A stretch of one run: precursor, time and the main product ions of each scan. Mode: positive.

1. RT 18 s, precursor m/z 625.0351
477.990 <43>,
540.006 <113>,
622.029 <999>,
623.031 <183>

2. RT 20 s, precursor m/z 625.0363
477.991 <43>,
540.006 <114>,
622.029 <999>,
623.031 <176>

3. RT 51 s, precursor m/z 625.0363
540.006 <122>,
622.029 <999>,
623.033 <173>

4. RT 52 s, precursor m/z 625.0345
477.988 <42>,
540.007 <104>,
622.029 <999>,
623.032 <170>

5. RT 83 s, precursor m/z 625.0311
477.989 <42>,
540.006 <113>,
622.029 <999>,
623.031 <182>

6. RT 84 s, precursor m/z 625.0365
477.990 <49>,
540.007 <122>,
558.017 <40>,
622.029 <999>,
623.032 <172>

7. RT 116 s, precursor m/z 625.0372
540.006 <103>,
622.029 <999>,
623.032 <182>

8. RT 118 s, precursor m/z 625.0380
477.991 <54>,
540.007 <130>,
558.019 <48>,
622.029 <999>,
623.032 <184>

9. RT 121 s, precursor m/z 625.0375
477.991 <41>,
540.007 <114>,
622.029 <999>,
623.032 <189>

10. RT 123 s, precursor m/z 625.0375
477.989 <45>,
540.007 <114>,
622.029 <999>,
623.032 <180>

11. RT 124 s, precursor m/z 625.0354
477.990 <50>,
540.006 <113>,
622.029 <999>,
623.032 <178>

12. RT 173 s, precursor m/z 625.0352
477.990 <46>,
540.006 <120>,
558.019 <42>,
622.029 <999>,
623.032 <184>

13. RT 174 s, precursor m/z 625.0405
477.989 <42>,
540.007 <111>,
558.018 <40>,
622.029 <999>,
623.031 <170>

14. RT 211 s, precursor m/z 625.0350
477.989 <48>,
540.006 <117>,
622.028 <999>,
623.031 <186>

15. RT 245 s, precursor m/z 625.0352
477.990 <43>,
540.007 <108>,
558.018 <40>,
622.029 <999>,
623.032 <173>

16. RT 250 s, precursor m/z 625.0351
477.989 <41>,
540.007 <112>,
622.028 <999>,
623.031 <178>

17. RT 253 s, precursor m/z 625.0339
477.989 <45>,
540.006 <115>,
622.029 <999>,
623.032 <182>

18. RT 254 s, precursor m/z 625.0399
477.991 <43>,
540.007 <114>,
622.029 <999>,
623.032 <177>

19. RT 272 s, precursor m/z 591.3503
233.133 <172>,
278.191 <999>,
279.195 <277>

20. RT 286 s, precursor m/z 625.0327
477.990 <44>,
540.007 <111>,
622.029 <999>,
623.032 <184>

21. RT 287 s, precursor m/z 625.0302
477.990 <45>,
540.007 <122>,
622.029 <999>,
623.032 <174>

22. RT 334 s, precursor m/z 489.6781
268.097 <420>,
269.100 <68>,
305.082 <85>,
314.087 <272>,
316.086 <61>,
319.097 <193>,
328.102 <518>,
329.105 <53>,
333.113 <529>,
334.108 <84>,
342.117 <999>,
343.120 <102>,
388.108 <73>,
489.677 <74>

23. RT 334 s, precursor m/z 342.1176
184.113 <43>,
212.108 <97>,
268.097 <999>,
269.100 <198>,
280.066 <79>,
298.076 <137>,
314.087 <113>,
316.085 <131>,
319.096 <49>,
328.101 <102>,
333.111 <42>,
334.096 <133>,
342.117 <125>

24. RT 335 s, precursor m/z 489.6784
268.097 <553>,
269.101 <98>,
298.075 <53>,
305.082 <113>,
314.086 <290>,
316.085 <79>,
319.097 <225>,
328.102 <525>,
329.104 <53>,
333.113 <478>,
334.106 <91>,
342.118 <999>,
343.120 <98>,
370.095 <57>,
388.108 <92>,
489.678 <77>

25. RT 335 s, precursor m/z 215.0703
84.960 <54>,
103.005 <67>,
121.014 <43>,
131.930 <59>,
184.111 <999>,
185.114 <121>,
212.107 <820>,
213.110 <107>

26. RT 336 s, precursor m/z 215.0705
84.959 <190>,
90.906 <234>,
92.899 <220>,
103.007 <299>,
131.930 <218>,
133.923 <190>,
184.113 <742>,
185.113 <213>,
212.105 <999>,
213.110 <436>

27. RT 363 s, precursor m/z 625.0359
477.990 <40>,
540.006 <113>,
622.029 <999>,
623.032 <178>

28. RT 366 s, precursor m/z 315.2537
95.084 <55>,
105.033 <60>,
149.058 <90>,
207.031 <476>,
208.034 <75>,
209.015 <56>,
223.062 <175>,
225.043 <999>,
226.045 <254>,
227.028 <102>,
227.041 <114>,
265.020 <54>,
268.096 <162>,
281.047 <114>,
283.033 <55>,
299.061 <108>,
300.061 <57>

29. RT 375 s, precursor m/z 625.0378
540.008 <119>,
622.030 <999>,
623.032 <179>

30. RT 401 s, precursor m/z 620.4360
269.937 <49>,
289.944 <69>,
331.953 <88>,
351.963 <66>,
393.972 <173>,
395.968 <49>,
413.978 <101>,
415.972 <118>,
455.987 <195>,
457.984 <64>,
475.995 <178>,
477.991 <381>,
478.989 <46>,
540.007 <999>,
541.009 <103>,
558.018 <281>

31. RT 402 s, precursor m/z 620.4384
125.991 <54>,
289.943 <86>,
290.928 <51>,
291.940 <61>,
331.954 <108>,
351.960 <90>,
353.955 <49>,
393.971 <252>,
413.979 <125>,
415.974 <126>,
455.989 <183>,
457.987 <78>,
475.993 <268>,
477.989 <373>,
478.994 <46>,
540.007 <999>,
541.009 <140>,
558.017 <344>,
559.018 <48>

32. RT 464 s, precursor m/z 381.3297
111.038 <150>,
127.031 <84>,
129.049 <193>,
145.043 <156>,
347.285 <45>,
363.326 <73>,
364.323 <44>,
365.293 <76>,
381.331 <999>

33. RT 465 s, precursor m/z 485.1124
227.037 <54>,
485.112 <999>

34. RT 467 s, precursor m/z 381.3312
111.036 <49>,
127.031 <95>,
129.047 <215>,
131.028 <52>,
145.043 <141>,
363.318 <117>,
364.320 <53>,
365.298 <73>,
381.331 <999>

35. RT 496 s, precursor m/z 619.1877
125.993 <42>,
289.944 <51>,
331.953 <77>,
333.949 <44>,
351.961 <59>,
373.967 <48>,
393.972 <168>,
395.965 <41>,
413.979 <111>,
415.973 <151>,
455.986 <151>,
457.980 <52>,
475.994 <184>,
477.989 <331>,
540.007 <999>,
541.014 <82>,
558.017 <274>,
619.188 <42>

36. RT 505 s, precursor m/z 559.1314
73.047 <13>,
149.044 <16>,
207.032 <13>,
223.062 <48>,
224.064 <40>,
225.059 <53>,
227.042 <36>,
266.997 <20>,
281.052 <26>,
283.051 <46>,
285.008 <38>,
287.011 <51>,
299.062 <30>,
300.063 <34>,
301.064 <37>,
355.074 <35>,
356.069 <26>,
357.068 <109>,
358.066 <50>,
359.073 <12>,
374.097 <15>,
559.131 <999>

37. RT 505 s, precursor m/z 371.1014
73.048 <191>,
74.050 <70>,
91.057 <88>,
147.067 <66>,
149.044 <89>,
150.044 <63>,
250.966 <95>,
265.021 <92>,
266.998 <678>,
267.999 <300>,
268.983 <236>,
281.051 <165>,
283.035 <147>,
285.010 <999>,
286.007 <153>,
287.007 <83>,
288.009 <62>,
299.061 <340>,
300.064 <83>,
355.069 <114>,
368.430 <70>,
369.436 <85>

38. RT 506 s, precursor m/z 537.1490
73.047 <149>,
149.042 <67>,
167.057 <70>,
207.032 <107>,
223.063 <770>,
224.065 <174>,
225.044 <383>,
226.042 <120>,
266.998 <434>,
268.001 <115>,
268.985 <59>,
281.050 <168>,
285.008 <560>,
286.012 <198>,
287.009 <129>,
299.062 <617>,
300.064 <126>,
355.071 <999>,
356.071 <340>,
357.069 <244>,
371.102 <185>,
497.278 <68>

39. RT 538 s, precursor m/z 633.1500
73.047 <21>,
223.064 <66>,
224.067 <25>,
225.049 <40>,
227.038 <27>,
267.000 <26>,
283.046 <29>,
284.051 <25>,
285.010 <48>,
287.010 <57>,
299.076 <29>,
301.063 <30>,
342.020 <34>,
355.069 <81>,
356.069 <66>,
357.069 <138>,
358.069 <36>,
361.023 <31>,
371.107 <26>,
373.093 <25>,
431.083 <20>,
633.150 <999>

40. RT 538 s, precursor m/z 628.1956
73.046 <108>,
167.055 <63>,
207.031 <78>,
223.064 <528>,
224.065 <150>,
225.043 <236>,
266.999 <158>,
281.051 <228>,
285.011 <332>,
286.008 <88>,
297.082 <68>,
299.062 <368>,
300.062 <107>,
341.018 <120>,
355.071 <999>,
356.071 <380>,
357.067 <220>,
359.028 <199>,
360.029 <62>,
371.099 <227>,
372.100 <70>,
429.088 <132>

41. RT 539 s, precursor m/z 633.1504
149.046 <22>,
223.063 <50>,
224.067 <43>,
225.061 <47>,
281.052 <32>,
282.053 <25>,
285.009 <39>,
286.008 <25>,
287.011 <26>,
299.062 <40>,
300.065 <38>,
301.061 <39>,
341.020 <19>,
355.070 <63>,
356.070 <73>,
357.068 <135>,
358.071 <46>,
361.025 <32>,
371.103 <29>,
372.103 <18>,
373.096 <20>,
633.150 <999>

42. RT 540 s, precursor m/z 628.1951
73.046 <79>,
149.045 <86>,
167.056 <69>,
223.063 <416>,
224.063 <124>,
225.042 <198>,
267.000 <140>,
281.051 <164>,
285.009 <369>,
286.010 <72>,
297.080 <65>,
299.061 <398>,
300.063 <128>,
301.059 <72>,
341.018 <102>,
355.071 <999>,
356.071 <364>,
357.067 <210>,
358.071 <68>,
359.027 <169>,
371.100 <228>,
429.085 <91>

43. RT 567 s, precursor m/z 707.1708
73.045 <20>,
207.032 <15>,
223.063 <47>,
224.064 <15>,
225.063 <29>,
281.053 <15>,
285.012 <21>,
286.012 <25>,
299.062 <27>,
300.061 <16>,
301.061 <21>,
343.013 <18>,
355.069 <67>,
356.071 <35>,
357.073 <74>,
358.073 <27>,
359.024 <17>,
360.027 <19>,
361.028 <18>,
373.103 <27>,
431.088 <15>,
707.169 <999>

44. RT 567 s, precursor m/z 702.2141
149.045 <85>,
223.064 <381>,
266.999 <71>,
281.050 <185>,
285.010 <236>,
286.009 <90>,
297.082 <104>,
299.061 <411>,
300.062 <112>,
341.019 <146>,
355.069 <999>,
356.070 <283>,
357.068 <139>,
359.029 <294>,
360.026 <113>,
361.026 <81>,
371.102 <188>,
372.103 <91>,
373.098 <66>,
429.091 <198>,
430.088 <73>,
445.116 <67>

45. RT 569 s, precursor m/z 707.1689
73.046 <30>,
149.046 <21>,
223.064 <51>,
225.054 <22>,
281.050 <17>,
283.050 <16>,
285.010 <20>,
287.005 <15>,
299.062 <29>,
300.062 <14>,
301.059 <32>,
355.070 <56>,
356.072 <57>,
357.068 <95>,
358.070 <27>,
359.028 <20>,
360.033 <25>,
361.026 <40>,
373.098 <17>,
374.099 <19>,
431.084 <24>,
707.168 <999>

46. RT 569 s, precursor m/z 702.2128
149.045 <93>,
223.063 <460>,
225.045 <172>,
266.999 <88>,
281.051 <175>,
285.010 <231>,
297.083 <110>,
299.062 <402>,
300.062 <102>,
341.020 <220>,
342.021 <87>,
355.070 <999>,
356.070 <402>,
357.068 <206>,
359.029 <359>,
360.032 <132>,
371.100 <332>,
372.100 <112>,
373.095 <94>,
429.091 <233>,
430.091 <98>,
431.081 <95>

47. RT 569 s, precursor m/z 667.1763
73.045 <169>,
147.064 <119>,
149.044 <315>,
167.055 <212>,
207.034 <142>,
221.084 <213>,
225.042 <389>,
239.097 <230>,
281.050 <152>,
285.009 <213>,
299.064 <197>,
311.294 <232>,
341.019 <460>,
342.019 <284>,
343.017 <129>,
355.072 <321>,
356.073 <130>,
359.028 <999>,
360.029 <408>,
361.027 <137>,
429.088 <248>,
431.091 <141>

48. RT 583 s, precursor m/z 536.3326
80.948 <60>,
147.116 <83>,
253.043 <396>,
271.055 <50>,
281.298 <85>,
282.279 <511>,
283.282 <88>,
299.061 <65>,
299.307 <181>,
309.105 <719>,
310.108 <166>,
355.068 <69>,
363.174 <47>,
363.785 <81>,
365.168 <999>,
366.096 <59>,
366.172 <181>,
367.177 <52>,
383.178 <70>,
421.231 <173>,
422.232 <65>,
499.273 <215>

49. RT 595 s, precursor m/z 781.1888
223.064 <67>,
225.048 <36>,
283.050 <30>,
285.014 <43>,
299.065 <103>,
300.062 <47>,
301.061 <32>,
342.023 <24>,
355.070 <128>,
356.069 <105>,
357.068 <138>,
358.066 <57>,
359.032 <42>,
360.031 <47>,
361.028 <52>,
371.097 <30>,
372.099 <40>,
373.100 <49>,
429.088 <24>,
430.088 <24>,
431.086 <32>,
781.189 <999>

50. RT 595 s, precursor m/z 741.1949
147.065 <124>,
149.045 <392>,
167.056 <146>,
221.084 <209>,
225.043 <229>,
239.095 <254>,
281.052 <446>,
282.051 <119>,
283.048 <102>,
299.062 <999>,
300.063 <296>,
301.059 <123>,
341.018 <262>,
342.018 <108>,
344.975 <156>,
355.071 <250>,
359.029 <423>,
360.029 <146>,
415.036 <265>,
416.036 <118>,
417.035 <98>,
429.086 <116>

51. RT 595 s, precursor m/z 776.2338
223.064 <368>,
224.065 <89>,
225.045 <98>,
267.000 <112>,
281.051 <237>,
285.010 <198>,
297.083 <93>,
299.061 <385>,
300.061 <75>,
341.019 <156>,
355.070 <999>,
356.071 <386>,
357.068 <273>,
359.030 <271>,
360.029 <100>,
371.100 <440>,
372.101 <124>,
373.096 <98>,
429.089 <238>,
430.088 <100>,
431.090 <81>,
445.120 <80>

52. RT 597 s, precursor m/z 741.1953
73.046 <99>,
147.065 <175>,
149.045 <380>,
167.056 <238>,
221.084 <175>,
225.042 <177>,
239.095 <272>,
281.052 <473>,
282.051 <105>,
285.011 <102>,
299.061 <999>,
300.062 <215>,
301.060 <154>,
341.017 <252>,
344.977 <156>,
355.070 <219>,
359.029 <440>,
360.029 <167>,
361.026 <113>,
415.037 <256>,
416.038 <94>,
429.087 <112>

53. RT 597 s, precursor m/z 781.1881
223.064 <58>,
281.048 <36>,
283.041 <35>,
285.010 <30>,
286.011 <29>,
287.007 <29>,
299.062 <67>,
300.061 <48>,
301.064 <42>,
355.071 <104>,
356.071 <105>,
357.067 <127>,
358.069 <60>,
359.031 <70>,
361.027 <47>,
371.101 <29>,
372.102 <34>,
373.100 <37>,
429.094 <35>,
430.089 <29>,
431.087 <34>,
781.188 <999>

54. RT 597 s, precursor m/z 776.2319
167.056 <74>,
223.064 <332>,
224.064 <101>,
225.042 <102>,
267.001 <103>,
281.052 <188>,
285.010 <165>,
297.082 <93>,
299.062 <358>,
300.060 <71>,
341.018 <214>,
355.069 <999>,
356.070 <370>,
357.070 <219>,
359.030 <344>,
360.027 <126>,
371.101 <329>,
372.100 <106>,
415.035 <71>,
429.088 <288>,
430.091 <108>,
445.117 <76>

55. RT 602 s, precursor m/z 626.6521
190.903 <99>,
227.922 <41>,
355.067 <59>,
393.974 <56>,
415.968 <50>,
456.985 <53>,
477.001 <40>,
478.996 <69>,
479.992 <45>,
540.014 <50>,
541.008 <207>,
559.020 <51>,
560.032 <45>,
622.025 <78>,
623.032 <999>,
624.033 <660>,
625.035 <58>

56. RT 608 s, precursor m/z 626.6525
190.906 <59>,
281.052 <55>,
355.070 <53>,
356.069 <43>,
393.974 <50>,
395.978 <50>,
417.953 <46>,
458.996 <52>,
476.992 <104>,
477.987 <59>,
540.011 <46>,
541.011 <164>,
542.017 <77>,
622.044 <50>,
622.937 <41>,
623.031 <999>,
624.031 <811>,
625.035 <128>

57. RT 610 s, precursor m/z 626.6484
190.901 <48>,
355.072 <42>,
456.993 <49>,
476.993 <40>,
477.991 <81>,
478.981 <44>,
540.008 <75>,
541.007 <134>,
542.017 <107>,
559.024 <83>,
622.029 <66>,
623.034 <999>,
624.032 <734>,
625.041 <116>

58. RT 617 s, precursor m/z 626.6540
190.901 <54>,
456.989 <46>,
477.989 <43>,
479.002 <56>,
540.006 <57>,
541.015 <113>,
542.016 <49>,
559.023 <80>,
623.032 <999>,
624.034 <714>,
625.039 <120>

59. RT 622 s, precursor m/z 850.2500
149.045 <87>,
223.064 <232>,
224.064 <65>,
225.044 <68>,
267.000 <69>,
281.053 <151>,
285.012 <114>,
299.064 <251>,
341.019 <111>,
355.071 <999>,
356.071 <369>,
357.070 <222>,
359.028 <270>,
360.031 <65>,
371.100 <369>,
372.102 <164>,
373.095 <104>,
429.089 <262>,
430.091 <132>,
431.089 <75>,
445.121 <141>,
446.122 <75>

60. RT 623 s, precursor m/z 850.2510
73.046 <70>,
223.064 <192>,
281.050 <127>,
285.010 <135>,
297.082 <127>,
299.062 <312>,
300.064 <81>,
341.018 <135>,
355.070 <999>,
356.072 <336>,
357.067 <228>,
358.068 <76>,
359.029 <294>,
360.027 <115>,
361.026 <85>,
371.101 <428>,
372.101 <147>,
373.097 <92>,
429.088 <237>,
430.088 <89>,
431.087 <71>,
445.118 <113>

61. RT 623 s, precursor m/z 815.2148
147.065 <86>,
149.045 <216>,
167.055 <183>,
221.084 <306>,
225.044 <146>,
239.095 <351>,
266.999 <91>,
281.052 <268>,
285.011 <247>,
299.063 <524>,
300.064 <133>,
301.061 <88>,
341.020 <146>,
342.017 <79>,
355.070 <999>,
356.070 <418>,
357.067 <222>,
359.028 <227>,
360.028 <81>,
415.038 <197>,
416.035 <78>,
429.091 <83>

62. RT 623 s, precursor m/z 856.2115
223.065 <119>,
281.052 <91>,
286.008 <79>,
287.008 <92>,
299.064 <92>,
300.064 <104>,
301.055 <90>,
341.019 <88>,
355.071 <395>,
356.073 <328>,
357.068 <403>,
358.070 <132>,
359.030 <121>,
360.033 <97>,
361.031 <103>,
371.101 <123>,
372.105 <81>,
373.098 <194>,
429.087 <88>,
430.089 <74>,
431.087 <91>,
856.207 <999>

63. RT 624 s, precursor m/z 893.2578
149.044 <87>,
221.084 <72>,
223.064 <127>,
225.042 <74>,
239.094 <121>,
281.053 <106>,
285.008 <95>,
299.063 <271>,
341.020 <149>,
355.070 <999>,
356.071 <320>,
357.071 <215>,
359.027 <235>,
360.027 <91>,
371.101 <274>,
372.105 <66>,
373.086 <75>,
415.040 <90>,
429.088 <220>,
430.090 <111>,
445.121 <105>,
503.105 <66>

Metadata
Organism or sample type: Acinonyx jubatus
Instrument: maXis
Sample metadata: run type: standard
Study: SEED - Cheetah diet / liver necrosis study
